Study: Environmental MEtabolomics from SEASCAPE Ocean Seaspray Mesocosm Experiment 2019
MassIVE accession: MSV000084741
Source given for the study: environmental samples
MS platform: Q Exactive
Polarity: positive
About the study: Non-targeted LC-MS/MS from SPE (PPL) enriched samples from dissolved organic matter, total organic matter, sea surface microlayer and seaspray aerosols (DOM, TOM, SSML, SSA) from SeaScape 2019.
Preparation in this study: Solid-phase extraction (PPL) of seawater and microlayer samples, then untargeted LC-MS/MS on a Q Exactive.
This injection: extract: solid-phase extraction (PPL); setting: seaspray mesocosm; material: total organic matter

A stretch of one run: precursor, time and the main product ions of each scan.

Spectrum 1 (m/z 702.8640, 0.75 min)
90.976 (32), 158.964 (68), 226.952 (100)

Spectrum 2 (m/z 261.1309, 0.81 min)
229.134 (1), 261.131 (100)

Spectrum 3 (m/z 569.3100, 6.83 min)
122.071 (100), 507.287 (62), 525.288 (64)

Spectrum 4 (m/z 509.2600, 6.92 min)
110.072 (18), 122.071 (50), 123.079 (19), 124.088 (22), 472.245 (38), 490.254 (100), 491.270 (25)

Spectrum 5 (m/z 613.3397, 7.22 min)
122.071 (100)

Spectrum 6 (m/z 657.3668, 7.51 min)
122.071 (100)

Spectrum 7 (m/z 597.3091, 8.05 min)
122.071 (100)

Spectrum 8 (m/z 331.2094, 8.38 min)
229.183 (1), 331.210 (100)

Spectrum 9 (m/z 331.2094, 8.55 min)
229.183 (1), 331.210 (100)

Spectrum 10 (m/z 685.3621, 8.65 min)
122.071 (100)

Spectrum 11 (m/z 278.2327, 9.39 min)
218.084 (66), 218.118 (100), 232.137 (60), 233.135 (71), 246.078 (40), 246.116 (61), 260.132 (45)

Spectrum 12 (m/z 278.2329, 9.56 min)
180.103 (36), 204.066 (52), 204.103 (53), 218.083 (59), 218.117 (95), 232.136 (46), 233.133 (57), 246.078 (51), 246.114 (62), 258.012 (45), 260.128 (100)

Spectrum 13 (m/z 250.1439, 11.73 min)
122.060 (3), 148.039 (14), 160.040 (14), 163.039 (100), 190.032 (3), 190.121 (11), 205.097 (82), 207.115 (4), 218.118 (48), 222.185 (6), 235.076 (4), 235.111 (6)

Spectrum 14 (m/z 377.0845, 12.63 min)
137.096 (12), 147.080 (12), 149.023 (16), 165.055 (15), 207.065 (17), 245.117 (20), 271.134 (11), 285.149 (14), 287.127 (17), 299.165 (13), 303.160 (28), 317.142 (15), 345.170 (25), 377.089 (100)

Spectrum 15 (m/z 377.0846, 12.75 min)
149.023 (11), 151.075 (8), 160.040 (11), 193.050 (7), 215.107 (9), 257.117 (8), 285.114 (7), 299.130 (7), 299.165 (12), 303.159 (14), 317.140 (10), 317.177 (8), 345.172 (12), 377.082 (100)

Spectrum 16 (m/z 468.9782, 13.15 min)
169.013 (26), 170.017 (2), 174.068 (57), 175.075 (19), 186.016 (10), 187.024 (2), 300.972 (5), 324.062 (3), 325.070 (2), 326.952 (5), 327.050 (3), 341.066 (2), 342.073 (2), 468.978 (100)

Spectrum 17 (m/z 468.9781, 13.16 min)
169.013 (27), 174.068 (63), 175.075 (20), 176.079 (2), 186.016 (10), 187.024 (2), 300.972 (5), 324.063 (3), 325.070 (2), 326.951 (6), 327.050 (2), 341.066 (2), 342.073 (2), 468.978 (100)

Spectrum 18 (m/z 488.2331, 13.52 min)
124.078 (3), 156.104 (20), 196.133 (4), 264.196 (2), 292.181 (6), 310.194 (3), 330.241 (2), 334.193 (2), 366.219 (86), 384.230 (100), 396.186 (5), 434.243 (3), 470.223 (22), 488.233 (63)

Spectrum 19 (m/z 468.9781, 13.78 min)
149.024 (2), 169.013 (25), 174.068 (48), 175.075 (14), 186.016 (11), 233.045 (2), 296.069 (2), 300.972 (5), 324.063 (3), 326.952 (5), 327.051 (2), 341.069 (2), 342.076 (2), 468.978 (100)

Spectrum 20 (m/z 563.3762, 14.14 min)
563.268 (6), 563.309 (11), 563.396 (100)

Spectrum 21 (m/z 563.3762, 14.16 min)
563.267 (6), 563.309 (12), 563.396 (100)

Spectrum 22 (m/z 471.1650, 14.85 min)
69.071 (5), 149.023 (100), 150.027 (4), 189.055 (3), 193.050 (28), 199.076 (4), 217.086 (25), 261.112 (7), 341.066 (29), 342.069 (3), 359.076 (9), 385.092 (6), 471.163 (4)

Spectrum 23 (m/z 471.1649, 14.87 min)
69.070 (6), 149.023 (100), 150.027 (6), 193.050 (29), 199.075 (5), 217.086 (26), 218.089 (2), 261.112 (7), 341.066 (29), 342.069 (4), 359.076 (9), 385.092 (6), 471.163 (4)

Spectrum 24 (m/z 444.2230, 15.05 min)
60.982 (3), 149.023 (10), 150.026 (2), 188.015 (3), 192.111 (3), 203.139 (3), 227.924 (2), 278.128 (2), 294.095 (3), 342.074 (6), 371.240 (14), 372.204 (5), 372.244 (100), 432.011 (4)

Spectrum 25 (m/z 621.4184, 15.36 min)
149.024 (100)

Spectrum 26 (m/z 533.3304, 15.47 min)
417.196 (100)

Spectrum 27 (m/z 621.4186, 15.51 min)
149.024 (65), 184.074 (100)

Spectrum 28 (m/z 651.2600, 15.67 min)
336.121 (67), 337.124 (100), 338.127 (66)

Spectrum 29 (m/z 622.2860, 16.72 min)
184.073 (100), 556.960 (35)

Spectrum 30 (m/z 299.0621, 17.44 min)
150.028 (51), 151.029 (66), 197.097 (63), 211.113 (58), 215.108 (61), 225.092 (53), 225.129 (73), 239.108 (55), 239.144 (100), 253.161 (76), 271.112 (60), 281.192 (67), 282.146 (67), 284.119 (60)

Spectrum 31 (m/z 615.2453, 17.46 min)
492.180 (17), 495.250 (11), 497.219 (12), 498.226 (15), 521.219 (43), 522.223 (12), 523.199 (100), 524.202 (35), 527.266 (12), 542.217 (89), 543.221 (46), 553.246 (21), 571.256 (94), 572.259 (31)

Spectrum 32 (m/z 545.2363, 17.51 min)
86.098 (7), 125.000 (6), 141.127 (3), 149.023 (4), 184.074 (100), 185.077 (19), 217.087 (3), 225.073 (3), 253.107 (7), 321.170 (15), 361.162 (7), 459.163 (26), 460.168 (3), 545.236 (60)

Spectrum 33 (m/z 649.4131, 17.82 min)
184.074 (100)

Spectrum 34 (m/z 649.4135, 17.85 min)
149.024 (39), 184.074 (49), 321.170 (100)

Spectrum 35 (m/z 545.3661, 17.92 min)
89.042 (19), 104.107 (23), 125.000 (18), 184.074 (60), 185.077 (13), 503.262 (11), 503.335 (100), 504.324 (27)

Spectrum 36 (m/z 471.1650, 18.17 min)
69.070 (6), 149.024 (100), 150.027 (6), 193.050 (29), 194.053 (2), 199.076 (5), 217.086 (25), 218.090 (2), 261.113 (8), 341.066 (29), 342.070 (4), 359.077 (7), 385.092 (6), 471.164 (6)

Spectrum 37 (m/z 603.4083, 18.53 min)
561.293 (10), 561.362 (100), 562.366 (32)

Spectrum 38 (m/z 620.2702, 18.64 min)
619.291 (12), 619.391 (100), 620.294 (4), 620.395 (30)

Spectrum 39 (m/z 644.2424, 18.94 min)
59.049 (6), 74.999 (12), 85.101 (4), 89.060 (3), 109.101 (4), 117.055 (21), 184.073 (9), 184.945 (4), 202.912 (100)

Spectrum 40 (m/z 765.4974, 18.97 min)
184.074 (100)

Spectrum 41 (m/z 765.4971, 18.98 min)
184.073 (100)

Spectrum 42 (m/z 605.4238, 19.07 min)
184.074 (64), 437.234 (100)

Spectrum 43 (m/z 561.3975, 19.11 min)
393.210 (100)

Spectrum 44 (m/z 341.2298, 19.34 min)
119.086 (1), 149.023 (2), 193.051 (1), 323.203 (1), 341.231 (100)

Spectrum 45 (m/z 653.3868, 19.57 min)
155.032 (29), 155.069 (22), 184.074 (100), 185.078 (18), 199.058 (30), 199.095 (33), 227.090 (39), 243.086 (35), 271.154 (37), 315.145 (36), 403.202 (43), 419.195 (27), 526.567 (17), 553.304 (41)

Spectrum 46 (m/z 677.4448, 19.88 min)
184.073 (100), 489.289 (18), 509.262 (42)

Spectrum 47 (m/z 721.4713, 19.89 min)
51.058 (71), 70.933 (70), 167.841 (76), 171.854 (76), 184.073 (78), 202.181 (74), 220.796 (70), 508.467 (100), 576.956 (77)

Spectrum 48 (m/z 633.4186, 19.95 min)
184.074 (46), 465.231 (100)

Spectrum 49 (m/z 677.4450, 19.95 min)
69.930 (44), 80.031 (49), 95.110 (46), 119.022 (48), 138.852 (51), 149.985 (46), 184.074 (100), 193.848 (54), 215.838 (44), 217.120 (51)

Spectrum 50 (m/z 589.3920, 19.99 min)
421.205 (100)

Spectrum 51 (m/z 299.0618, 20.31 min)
95.086 (58), 145.101 (48), 183.117 (50), 211.148 (72), 225.127 (76), 225.163 (65), 239.143 (62), 239.180 (68), 253.196 (64), 257.133 (53), 267.117 (100), 271.149 (80), 281.189 (72), 284.119 (75)

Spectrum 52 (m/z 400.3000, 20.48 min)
71.085 (38), 78.952 (38), 81.993 (41), 99.123 (40), 117.055 (100), 118.050 (81), 132.066 (82), 142.840 (38), 145.142 (47), 151.856 (58), 153.127 (42), 158.921 (38), 195.142 (39), 249.873 (39)

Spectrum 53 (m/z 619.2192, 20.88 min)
133.101 (5), 443.223 (10), 457.213 (7), 471.231 (19), 472.226 (100), 487.214 (21), 488.236 (24), 497.198 (20), 498.220 (25), 499.231 (6), 499.375 (5), 532.228 (47), 543.259 (6), 575.287 (5)

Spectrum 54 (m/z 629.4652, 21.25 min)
81.072 (5), 83.087 (5), 95.087 (8), 97.103 (5), 109.103 (5), 119.088 (7), 121.103 (4), 133.103 (5), 245.227 (4), 250.217 (33), 262.254 (100), 304.265 (7), 470.437 (69), 488.449 (4)

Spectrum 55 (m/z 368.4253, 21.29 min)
367.108 (8), 368.115 (94), 368.368 (3), 368.385 (3), 368.426 (100)

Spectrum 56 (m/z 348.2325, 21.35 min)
332.204 (1), 348.233 (100)

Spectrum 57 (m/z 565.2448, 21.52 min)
452.221 (24), 453.225 (7), 475.250 (10), 477.278 (17), 492.230 (22), 493.267 (23), 503.186 (9), 503.259 (100), 504.248 (35), 505.239 (8), 521.271 (64), 522.275 (23), 537.268 (30), 538.271 (11)

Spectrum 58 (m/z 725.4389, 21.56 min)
134.071 (9), 177.089 (48), 184.073 (13), 261.147 (31), 273.147 (54), 339.193 (58), 355.189 (100), 365.209 (13), 370.213 (21), 381.204 (56), 421.244 (9), 447.259 (9), 635.435 (11), 665.450 (14)

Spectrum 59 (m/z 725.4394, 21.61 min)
109.026 (18), 134.070 (22), 177.089 (84), 261.146 (100), 273.147 (42), 274.157 (14), 287.166 (11), 339.199 (11), 351.198 (14), 355.189 (17), 383.227 (13), 431.267 (10), 447.255 (22), 665.449 (21)

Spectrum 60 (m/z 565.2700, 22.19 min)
423.246 (6), 478.224 (16), 481.250 (8), 491.247 (4), 494.235 (5), 503.246 (6), 504.248 (15), 505.158 (6), 505.190 (7), 505.251 (100), 506.259 (41), 537.212 (7), 537.277 (79), 565.273 (16)
